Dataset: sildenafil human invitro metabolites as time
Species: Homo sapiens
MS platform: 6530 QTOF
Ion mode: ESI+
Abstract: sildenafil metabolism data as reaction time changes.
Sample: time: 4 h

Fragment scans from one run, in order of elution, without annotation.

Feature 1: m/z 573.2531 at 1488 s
abundant: 573.251
less abundant: 343.136; 501.234
low abundance: 269.098; 271.116; 320.107; 325.125; 326.115; 344.136; 345.134; 457.201; 485.215; 486.212; 502.230

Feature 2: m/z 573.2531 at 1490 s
abundant: 343.136; 573.252
less abundant: 271.114; 501.234
low abundance: 100.047; 226.160; 253.102; 272.117; 325.124; 344.138; 345.133; 485.200; 486.198; 502.226

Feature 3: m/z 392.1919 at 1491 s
abundant: 100.048
less abundant: 111.041; 115.005; 136.059; 166.966; 173.127; 185.069; 196.078; 197.051; 244.207
low abundance: 148.913; 150.893; 177.041; 240.892

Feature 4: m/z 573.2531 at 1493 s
abundant: 343.136; 573.251
less abundant: 501.229
low abundance: 153.059; 164.920; 253.104; 271.115; 272.121; 325.118; 326.112; 344.139; 485.197; 502.232; 503.241

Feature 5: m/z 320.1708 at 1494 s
abundant: 100.049; 125.075; 178.875; 202.127
less abundant: 109.098; 156.087; 162.824; 166.903; 202.174; 202.914; 204.020; 230.051; 248.116; 256.145

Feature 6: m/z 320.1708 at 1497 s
abundant: 100.047; 125.061; 155.879; 161.055
less abundant: 128.867; 128.939; 132.922; 156.893; 173.107; 188.905; 198.965; 202.907; 246.111; 256.823

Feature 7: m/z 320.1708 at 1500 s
abundant: 100.046
less abundant: 125.056; 128.940; 143.029; 148.014; 149.059; 152.898; 158.876; 189.065; 202.913; 238.128
low abundance: 122.941; 176.933; 220.925

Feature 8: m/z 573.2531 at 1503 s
abundant: 573.252
less abundant: 343.138; 501.230
low abundance: 253.092; 271.119; 272.125; 273.122; 285.876; 325.121; 344.140; 345.136; 373.062; 485.201; 502.233

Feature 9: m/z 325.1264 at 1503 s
abundant: 115.052; 128.872; 202.905; 220.915; 238.093
less abundant: 119.085; 142.910; 152.833; 189.867; 191.008; 191.086; 202.949; 206.939; 299.109

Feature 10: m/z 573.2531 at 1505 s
abundant: 573.252
less abundant: 343.137; 501.229
low abundance: 227.084; 253.104; 271.108; 272.112; 289.118; 325.122; 344.138; 345.134; 485.190; 502.231; 503.225

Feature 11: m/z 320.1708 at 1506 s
abundant: 100.046; 125.060; 143.933; 202.910
less abundant: 100.092; 108.094; 109.027; 111.045; 137.125; 144.914; 198.857
low abundance: 157.155; 183.893; 218.105

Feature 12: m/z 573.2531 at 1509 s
abundant: 573.250
less abundant: 343.137; 501.233
low abundance: 162.079; 253.108; 271.114; 325.125; 344.141; 345.140; 413.174; 457.210; 485.187; 502.231; 503.225

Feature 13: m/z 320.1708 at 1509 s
abundant: 100.048; 158.064; 220.919
less abundant: 101.045; 102.055; 112.967; 125.061; 171.059; 179.207; 220.086; 241.160; 270.063
low abundance: 149.090; 231.102

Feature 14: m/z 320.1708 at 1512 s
abundant: 100.049; 110.972; 125.059; 220.920; 255.124
less abundant: 109.029; 136.936; 145.866; 158.937; 184.899; 184.962; 211.104; 214.873; 215.877

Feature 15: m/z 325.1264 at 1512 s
abundant: 111.102; 126.126; 202.907; 227.098; 244.867
less abundant: 133.081; 138.965; 152.900; 156.863; 172.043; 175.866; 184.895; 186.914
low abundance: 172.849

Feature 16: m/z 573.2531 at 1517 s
abundant: 343.136; 573.252
less abundant: 501.237
low abundance: 253.093; 271.117; 272.116; 325.133; 343.249; 344.141; 345.147; 386.147; 457.200; 485.202; 502.235

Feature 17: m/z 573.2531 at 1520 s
abundant: 573.253
less abundant: 343.135; 501.229
low abundance: 212.062; 253.109; 254.105; 271.112; 325.121; 344.138; 413.177; 414.179; 485.194; 502.229; 503.234

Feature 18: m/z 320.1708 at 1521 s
abundant: 100.046; 202.909
less abundant: 110.973; 118.919; 125.992; 131.087; 148.921; 151.058; 159.915; 184.901; 195.077; 204.091
low abundance: 132.901; 156.882

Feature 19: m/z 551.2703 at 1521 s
abundant: 100.048
less abundant: 112.880; 129.100; 140.079; 143.072; 179.075; 193.049; 197.096; 269.105; 278.138; 297.803; 397.981; 474.057; 506.227

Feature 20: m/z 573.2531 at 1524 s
abundant: 573.253
less abundant: 343.136; 501.230
low abundance: 103.032; 265.052; 271.113; 272.116; 325.128; 344.140; 345.139; 429.208; 485.200; 486.207; 502.246

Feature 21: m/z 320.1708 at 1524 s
abundant: 100.048; 125.056; 127.051
less abundant: 100.134; 111.049; 118.912; 119.081; 140.911; 145.007; 146.936; 158.074; 172.864; 175.945; 198.946

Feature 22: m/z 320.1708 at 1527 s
abundant: 100.047
less abundant: 128.055; 129.012; 129.905; 132.093; 185.929; 189.163; 197.847; 202.907
low abundance: 101.065; 128.893; 138.973; 145.013; 224.883

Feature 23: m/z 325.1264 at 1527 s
abundant: 156.898; 172.932; 202.905; 203.913; 220.920
less abundant: 115.005; 119.865; 137.105; 144.991; 155.080; 174.868; 177.880; 193.052; 226.883

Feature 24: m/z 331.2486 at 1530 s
abundant: 105.067; 107.086; 112.896; 117.076; 121.099; 133.099; 140.911; 142.902; 214.854
less abundant: 114.880; 131.087; 158.104; 171.111; 198.884

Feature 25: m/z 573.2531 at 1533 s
abundant: 343.137; 573.253
less abundant: 501.232
low abundance: 151.078; 253.106; 271.117; 272.104; 289.125; 316.094; 344.144; 437.094; 485.198; 502.241; 503.231

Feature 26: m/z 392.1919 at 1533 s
abundant: 100.049; 143.086
less abundant: 122.091; 123.075; 135.070; 135.113; 146.978; 161.056; 168.947; 178.043; 183.106; 217.212; 220.912; 233.049

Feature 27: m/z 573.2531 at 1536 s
abundant: 573.252
less abundant: 343.136; 501.229
low abundance: 110.035; 253.105; 271.111; 289.113; 325.121; 326.136; 344.138; 345.137; 481.195; 485.198; 502.235

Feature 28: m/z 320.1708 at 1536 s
abundant: 100.047
less abundant: 101.049; 125.063; 126.067; 145.018; 146.979; 150.035; 159.119; 167.868; 184.883; 193.215; 202.916; 220.931; 233.975

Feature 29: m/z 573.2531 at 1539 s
abundant: 343.136; 573.252
less abundant: 344.142; 501.223
low abundance: 185.112; 197.075; 253.091; 271.112; 325.126; 345.149; 413.175; 430.210; 485.202; 502.229

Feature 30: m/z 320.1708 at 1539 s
abundant: 100.044
less abundant: 102.062; 120.881; 122.096; 172.859; 202.909
low abundance: 102.109; 117.856; 125.065; 130.893; 134.035; 144.911; 156.960; 172.931

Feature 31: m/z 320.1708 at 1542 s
abundant: 100.045; 100.089; 133.101; 172.064; 202.905
less abundant: 101.052; 121.025; 127.027; 128.939; 130.947; 140.924; 186.921; 223.119; 302.244

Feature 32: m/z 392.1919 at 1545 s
abundant: 100.048; 101.047; 125.025; 132.077; 136.064; 157.056; 157.888; 191.045; 301.173; 349.224
less abundant: 152.991; 179.065; 200.026; 211.996

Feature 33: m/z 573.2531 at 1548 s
abundant: 573.252
less abundant: 343.136; 501.228
low abundance: 203.114; 247.093; 253.102; 254.103; 271.113; 272.121; 325.122; 344.141; 459.824; 502.231; 503.233

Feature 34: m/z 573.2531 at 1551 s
abundant: 573.252
less abundant: 343.137; 501.231
low abundance: 195.058; 253.108; 271.113; 335.104; 343.852; 344.139; 345.146; 411.228; 457.203; 485.208; 502.235

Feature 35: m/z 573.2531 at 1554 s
abundant: 573.252
less abundant: 343.137; 501.233
low abundance: 124.049; 184.097; 253.097; 254.103; 271.108; 289.118; 344.143; 413.171; 458.204; 485.196; 502.234

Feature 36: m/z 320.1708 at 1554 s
abundant: 100.049
less abundant: 106.993; 134.108; 143.014; 153.900; 159.121; 198.878; 202.913; 215.089; 216.149; 277.160
low abundance: 171.061; 178.978; 180.925

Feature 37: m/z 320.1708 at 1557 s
abundant: 100.048; 125.059
less abundant: 100.082; 101.018; 109.095; 131.053; 142.908; 202.906
low abundance: 138.958; 161.086; 171.074; 237.081; 256.315; 261.110

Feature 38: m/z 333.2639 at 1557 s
abundant: 104.954; 105.069; 109.100; 133.099
less abundant: 107.089; 110.099; 121.095; 122.072; 148.120; 162.087; 186.877; 198.891; 239.072; 246.881

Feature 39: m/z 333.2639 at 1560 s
abundant: 107.085; 109.100; 118.073; 136.929; 158.900
less abundant: 105.064; 114.015; 137.089; 155.085; 165.062; 167.024; 187.076; 214.850; 270.798

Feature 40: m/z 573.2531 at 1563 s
abundant: 573.251
less abundant: 343.139; 344.143; 501.232
low abundance: 233.103; 253.094; 271.114; 290.754; 325.123; 388.152; 399.095; 413.173; 485.200; 502.240

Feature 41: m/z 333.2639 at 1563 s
abundant: 105.069; 117.068; 119.088; 121.103; 147.080; 150.099; 152.903; 178.076
less abundant: 106.070; 107.085; 120.086; 123.042; 157.094; 157.958

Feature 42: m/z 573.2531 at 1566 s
abundant: 343.136; 573.253
less abundant: 501.229
low abundance: 101.033; 165.045; 253.111; 271.115; 344.134; 345.139; 413.179; 457.200; 485.197; 502.238; 555.303

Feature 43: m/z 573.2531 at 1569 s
abundant: 573.250
less abundant: 343.138; 501.227
low abundance: 100.047; 111.038; 182.081; 253.103; 271.115; 325.124; 344.149; 413.170; 485.195; 502.232; 503.237

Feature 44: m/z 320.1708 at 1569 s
abundant: 100.048
less abundant: 125.062; 131.101; 139.032; 144.939; 157.005; 163.107; 184.889; 188.909; 190.844; 202.915; 203.899; 204.020; 220.922

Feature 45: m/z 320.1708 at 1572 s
abundant: 100.049
less abundant: 101.044; 105.949; 148.950; 166.839; 171.064; 175.107; 180.058; 202.900
low abundance: 113.055; 148.976; 152.895; 188.899; 273.994

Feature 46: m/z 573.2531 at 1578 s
abundant: 573.250
less abundant: 343.134; 501.231
low abundance: 110.074; 253.108; 271.113; 325.123; 326.126; 344.133; 382.115; 413.170; 485.204; 502.239; 503.236

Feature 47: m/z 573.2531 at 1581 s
abundant: 343.135; 573.250
less abundant: 271.121; 501.232; 529.839
low abundance: 129.098; 287.112; 325.119; 344.139; 408.112; 413.178; 485.198; 502.235; 503.223

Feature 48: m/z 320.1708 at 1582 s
abundant: 100.045
less abundant: 101.057; 113.870; 125.015; 125.058; 144.121; 144.910; 147.077; 148.085; 202.912; 240.851
low abundance: 105.074; 189.908; 274.837

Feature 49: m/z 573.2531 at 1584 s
abundant: 343.137; 573.254
less abundant: 501.227
low abundance: 127.037; 150.182; 189.037; 253.096; 271.119; 289.113; 325.126; 344.139; 345.880; 485.188; 502.233

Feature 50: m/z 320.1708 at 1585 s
abundant: 100.048; 125.060
less abundant: 100.930; 105.073; 112.988; 126.064; 143.080; 158.090; 176.938; 202.902
low abundance: 115.075; 184.926; 212.892; 212.934

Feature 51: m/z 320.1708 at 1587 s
abundant: 100.048; 101.048; 125.058; 127.061; 156.926
less abundant: 100.093; 109.969; 115.053; 160.950; 184.927; 185.907; 197.927; 202.910; 231.855

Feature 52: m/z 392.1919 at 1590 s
abundant: 100.045
less abundant: 122.067; 129.029; 134.906; 135.100; 149.094; 159.078; 160.003; 163.961
low abundance: 142.055; 242.073; 257.117; 259.221; 348.238

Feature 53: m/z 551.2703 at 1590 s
abundant: 100.047
less abundant: 200.129; 257.164; 328.872; 356.835; 374.112; 409.729; 421.099
low abundance: 129.100; 199.125; 272.820; 279.276; 319.848; 407.841

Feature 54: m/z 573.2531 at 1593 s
abundant: 573.251
less abundant: 343.137; 501.233
low abundance: 228.097; 235.030; 253.102; 271.113; 335.041; 344.143; 367.802; 414.176; 457.198; 485.198; 502.234

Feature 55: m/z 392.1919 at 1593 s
abundant: 100.048
less abundant: 130.918; 133.067; 136.064; 136.113; 137.095; 160.981; 200.844; 230.835; 234.085; 388.036
low abundance: 122.985; 155.108; 258.879

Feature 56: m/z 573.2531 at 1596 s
abundant: 343.137; 573.254
less abundant: 501.231
low abundance: 253.091; 254.114; 271.110; 325.122; 344.130; 407.735; 413.166; 430.212; 457.204; 485.197; 502.229

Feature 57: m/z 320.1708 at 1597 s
abundant: 100.044; 125.061; 169.874
less abundant: 100.994; 184.891; 187.859; 201.931; 220.919
low abundance: 100.140; 101.960; 169.971; 180.927; 206.122; 231.859

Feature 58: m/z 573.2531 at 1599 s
abundant: 343.137; 573.252
less abundant: 501.234
low abundance: 116.070; 129.058; 253.109; 271.120; 272.113; 325.128; 344.140; 346.022; 429.238; 485.198; 502.235

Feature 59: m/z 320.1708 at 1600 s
abundant: 100.046; 202.906
less abundant: 101.045; 125.919; 134.873; 136.062; 140.952; 141.153; 153.071
low abundance: 125.055; 153.111; 156.886; 160.911; 167.829

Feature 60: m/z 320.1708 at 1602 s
abundant: 100.047; 184.907
less abundant: 118.922; 125.068; 127.053; 130.982; 140.909; 142.920; 153.050; 156.074; 159.088; 198.926; 202.903; 227.122
